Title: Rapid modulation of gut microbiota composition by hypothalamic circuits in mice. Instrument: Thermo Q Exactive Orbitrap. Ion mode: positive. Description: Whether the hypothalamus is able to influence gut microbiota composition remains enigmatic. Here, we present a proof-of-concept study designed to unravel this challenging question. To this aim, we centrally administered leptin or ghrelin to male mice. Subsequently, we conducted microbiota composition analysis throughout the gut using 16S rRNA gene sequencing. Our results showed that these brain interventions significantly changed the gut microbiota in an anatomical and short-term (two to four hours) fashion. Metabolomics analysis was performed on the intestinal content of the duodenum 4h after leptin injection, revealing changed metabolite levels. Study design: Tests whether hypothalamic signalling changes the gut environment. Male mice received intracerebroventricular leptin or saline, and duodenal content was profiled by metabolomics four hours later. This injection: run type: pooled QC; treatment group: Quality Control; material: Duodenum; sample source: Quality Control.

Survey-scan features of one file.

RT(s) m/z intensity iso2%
1891 98.0600 3.2e5 -
1891 61.0399 3.1e5 -
1891 83.0401 1.9e5 -
1891 130.0499 1.7e5 -
1891 82.0527 7.9e4 -
1891 83.0521 6.4e4 -
1891 81.0253 5.5e4 -
1891 83.0723 2.9e4 -
1891 190.1073 2.3e4 -
1891 331.2831 2.3e4 -
1895 146.9803 1.2e6 -
1895 130.1590 9.7e5 -
1895 123.0552 5.1e5 -
1895 79.9898 4.3e5 -
1895 96.0637 4.2e5 -
1895 60.0811 3.9e5 -
1895 184.1080 3.7e4 -
1895 137.0512 3.3e4 -
1895 158.0811 2.8e4 -
1895 179.1178 2.7e4 -
1895 126.0219 2.6e4 -
1895 146.0964 2.4e4 -
1898 72.0809 7.2e5 -
1898 76.0394 4.9e5 -
1898 66.0340 1.8e5 -
1901 123.0995 5.1e4 -
1904 118.0818 2.3e4 -
1908 83.0402 1.6e5 -
1911 114.0690 1.1e5 -
1911 114.0717 5.0e4 -
1924 130.1590 1.2e6 -
1924 192.0766 2.6e4 -
1924 156.0655 2.5e4 -
1927 76.0394 5.0e5 -
1927 123.0552 4.7e5 -
1927 83.0807 1.7e5 -
1927 183.9960 2.9e4 -
1927 171.1378 2.8e4 -
1927 187.0865 2.4e4 -
1930 82.0481 7.5e5 -
1930 96.0637 4.4e5 -
1930 60.0811 3.7e5 -
1930 137.0511 2.9e4 -
1930 480.3679 2.4e4 -
1933 104.0706 6.8e5 -
1933 84.0574 4.9e5 -
1933 94.0525 3.9e5 -
1933 327.2011 2.9e4 -
1937 61.0399 2.4e5 -
1937 123.0996 5.2e4 -
1937 215.1253 2.7e4 -
1937 227.1753 2.6e4 -
1937 195.1129 2.4e4 -
1937 95.0648 2.3e4 -
1946 83.0396 1.4e5 -
1950 84.0574 4.6e5 -
1953 137.0458 9.2e5 -
1953 82.0481 7.2e5 -
1953 72.0809 6.8e5 -
1953 104.0706 6.6e5 -
1953 123.0553 4.6e5 -
1953 212.1391 2.3e4 -
1956 384.3466 2.6e4 -
